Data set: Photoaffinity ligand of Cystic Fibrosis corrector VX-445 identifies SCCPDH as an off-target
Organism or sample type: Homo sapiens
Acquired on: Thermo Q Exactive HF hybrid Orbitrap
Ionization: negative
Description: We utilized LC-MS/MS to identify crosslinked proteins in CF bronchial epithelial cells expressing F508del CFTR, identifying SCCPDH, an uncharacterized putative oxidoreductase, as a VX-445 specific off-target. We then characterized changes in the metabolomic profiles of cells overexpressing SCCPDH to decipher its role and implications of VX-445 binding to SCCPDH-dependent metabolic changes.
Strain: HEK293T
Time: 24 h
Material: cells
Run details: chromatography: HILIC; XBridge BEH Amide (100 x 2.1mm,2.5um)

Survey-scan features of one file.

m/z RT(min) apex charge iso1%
526.352 1.48 4.2e4 - -
413.026 1.48 4.2e4 - -
285.126 1.48 3.6e4 - -
299.919 1.48 3.3e4 - -
511.183 1.48 3.2e4 - -
434.991 1.48 3.0e4 - -
459.012 1.48 3.0e4 - -
480.310 1.48 2.8e4 - -
287.085 1.48 2.7e4 - -
452.279 1.48 2.6e4 - -
132.867 1.49 1.9e5 - -
159.066 1.49 1.7e5 1 8
137.024 1.49 1.7e5 1 9
207.012 1.49 1.3e5 - -
134.864 1.49 1.2e5 - -
224.803 1.49 1.1e5 - -
399.010 1.49 7.0e4 - -
136.862 1.49 5.6e4 - -
115.076 1.49 5.3e4 - -
226.801 1.49 5.0e4 - -
478.294 1.49 4.3e4 1 36
185.027 1.49 3.3e4 - -
445.032 1.49 3.2e4 - -
123.901 1.49 3.2e4 - -
173.046 1.49 2.9e4 - -
379.004 1.49 2.4e4 - -
159.007 1.49 2.4e4 - -
316.739 1.49 2.3e4 - -
367.004 1.49 5.9e4 - -
171.012 1.49 5.5e4 - -
417.001 1.49 5.1e4 - -
431.016 1.49 5.0e4 - -
449.007 1.49 4.9e4 - -
384.994 1.49 4.1e4 - -
285.001 1.49 3.4e4 - -
377.008 1.49 2.5e4 - -
415.005 1.49 2.5e4 - -
802.563 1.49 2.3e4 - -
524.300 1.49 6.7e4 - -
394.999 1.49 2.9e4 - -
409.015 1.49 2.5e4 - -
126.904 1.50 7.8e4 - -
199.007 1.50 3.8e4 - -
599.322 1.50 1.5e5 1 31
201.077 1.50 5.4e4 - -
349.013 1.50 4.3e4 - -
115.039 1.50 4.2e4 - -
334.998 1.50 4.0e4 - -
127.001 1.50 3.0e4 - -
307.113 1.51 3.8e4 - -
106.041 1.51 6.1e4 - -
597.306 1.51 4.2e4 - -
362.993 1.51 2.7e4 - -
267.010 1.51 2.6e4 - -
381.020 1.52 5.2e4 - -
121.029 1.52 3.3e4 - -
165.019 1.52 9.6e4 - -
160.841 1.57 8.7e4 - -
162.839 1.57 8.4e4 - -
187.861 1.57 2.6e4 - -
164.836 1.58 2.8e4 - -
117.928 1.58 2.4e4 - -
145.050 1.58 1.8e5 - -
146.965 1.60 2.7e4 - -
115.920 1.60 3.3e4 - -
143.071 1.60 7.1e4 - -
157.050 1.60 2.8e4 - -
106.041 1.61 2.6e5 - -
100.933 1.65 9.4e4 - -
117.055 1.66 1.4e5 - -
160.069 1.66 3.1e4 - -
106.041 1.66 2.6e5 - -
241.989 1.66 3.2e4 - -
83.025 1.66 2.9e4 - -
101.024 1.67 1.4e5 - -
131.071 1.68 9.7e4 - -
742.542 1.69 2.8e4 - -
245.103 1.70 1.6e5 1 12
164.035 1.70 5.1e4 - -
776.547 1.70 3.2e4 - -
716.526 1.71 3.1e4 - -
804.579 1.72 6.9e4 1 49
185.962 1.72 2.6e4 - -
71.014 1.72 3.5e4 - -
797.607 1.72 2.8e4 1 47
830.595 1.73 2.7e4 - -
106.041 1.74 2.0e5 - -
73.029 1.74 6.4e4 - -
243.078 1.74 3.6e4 - -
136.862 1.74 2.8e4 - -
152.986 1.74 3.3e4 - -
219.087 1.74 2.7e4 - -
231.081 1.75 3.9e4 - -
144.923 1.75 3.3e4 - -
95.025 1.75 2.9e4 - -
391.290 1.75 2.4e4 - -
106.040 1.76 1.7e5 - -
125.060 1.76 2.7e4 - -
83.025 1.76 1.8e5 - -
145.051 1.76 4.8e4 - -
87.045 1.76 3.6e4 - -
187.061 1.77 1.2e5 1 10
245.085 1.77 7.0e4 - -
229.072 1.77 3.6e4 - -
129.019 1.77 7.2e4 - -
146.057 1.77 6.6e4 - -
199.007 1.77 5.2e4 - -
267.010 1.77 4.3e4 - -
231.087 1.77 3.7e4 - -
136.862 1.77 3.6e4 - -
99.045 1.77 2.9e4 - -
302.991 1.77 2.5e4 - -
503.195 1.78 7.7e4 1 35
553.214 1.78 6.0e4 1 41
432.027 1.78 5.9e4 - -
248.096 1.78 2.8e4 - -
307.112 1.78 2.3e5 1 16
308.089 1.78 2.8e4 - -
128.996 1.78 2.7e4 - -
291.099 1.78 2.3e5 1 10
171.012 1.78 1.1e5 - -
187.941 1.78 9.2e4 - -
96.960 1.78 5.2e4 - -
317.007 1.78 4.8e4 - -
514.181 1.78 3.9e4 - -
299.016 1.78 3.5e4 - -
273.098 1.78 3.1e4 - -
180.033 1.78 3.0e4 - -
220.988 1.78 2.9e4 - -
381.020 1.78 2.4e4 - -
82.954 1.79 9.2e4 - -
345.019 1.79 8.8e4 - -
313.081 1.79 7.9e4 - -
285.001 1.79 5.0e4 - -
747.568 1.79 4.0e4 - -
211.105 1.79 3.4e4 - -
793.217 1.79 3.3e4 - -
182.987 1.79 2.3e4 - -
490.188 1.79 2.2e5 - -
115.003 1.79 7.6e4 - -
202.087 1.79 6.9e4 - -
791.216 1.79 4.4e4 - -
351.009 1.79 4.0e4 - -
334.998 1.79 3.9e4 - -
759.279 1.79 3.4e4 1 46
526.166 1.79 2.6e4 - -
513.176 1.80 1.3e5 - -
124.991 1.80 8.7e4 - -
267.076 1.80 4.3e4 - -
368.999 1.80 3.9e4 - -
331.023 1.80 3.8e4 - -
197.093 1.80 2.5e4 - -
281.070 1.80 9.5e4 - -
106.041 1.80 9.4e4 - -
232.932 1.80 4.0e4 - -
283.067 1.80 3.7e4 - -
235.003 1.80 3.4e4 - -
145.051 1.80 3.2e4 - -
343.070 1.80 2.8e4 - -
252.994 1.81 3.8e4 - -
84.951 1.81 3.7e4 - -
497.025 1.81 2.6e4 - -
506.289 1.81 4.4e4 1 37
153.981 1.81 2.5e4 - -
375.157 1.81 2.4e4 - -
438.168 1.82 4.9e4 - -
354.053 1.82 3.7e4 - -
210.992 1.82 2.5e4 - -
255.026 1.83 2.5e4 - -
353.049 1.84 1.7e5 - -
117.055 1.85 1.5e5 1 5
136.862 1.85 4.4e4 - -
170.045 1.85 3.1e4 - -
204.981 1.86 2.7e4 - -
189.076 1.86 2.5e4 - -
162.838 1.86 5.3e4 - -
160.841 1.87 5.7e4 - -
342.088 1.87 5.5e4 1 17
144.066 1.88 3.5e4 - -
141.867 1.89 5.4e4 - -
143.864 1.89 3.2e4 - -
187.861 1.89 1.3e5 - -
189.858 1.89 9.4e4 - -
197.808 1.90 5.6e4 - -
195.810 1.90 4.1e4 - -
173.045 1.90 3.5e4 - -
199.805 1.90 2.6e4 - -
195.906 1.90 1.3e5 - -
201.997 1.92 4.5e4 - -
93.046 1.92 1.5e5 - -
233.934 1.93 6.5e4 - -
243.890 1.93 3.1e4 - -
296.930 1.93 2.4e4 - -
236.093 1.94 6.8e4 1 14
116.071 1.94 2.7e4 - -
158.082 1.94 1.2e5 1 10
216.944 1.94 4.1e4 - -
127.076 1.94 3.1e4 - -
245.903 1.95 1.0e5 - -
300.926 1.95 2.8e4 - -
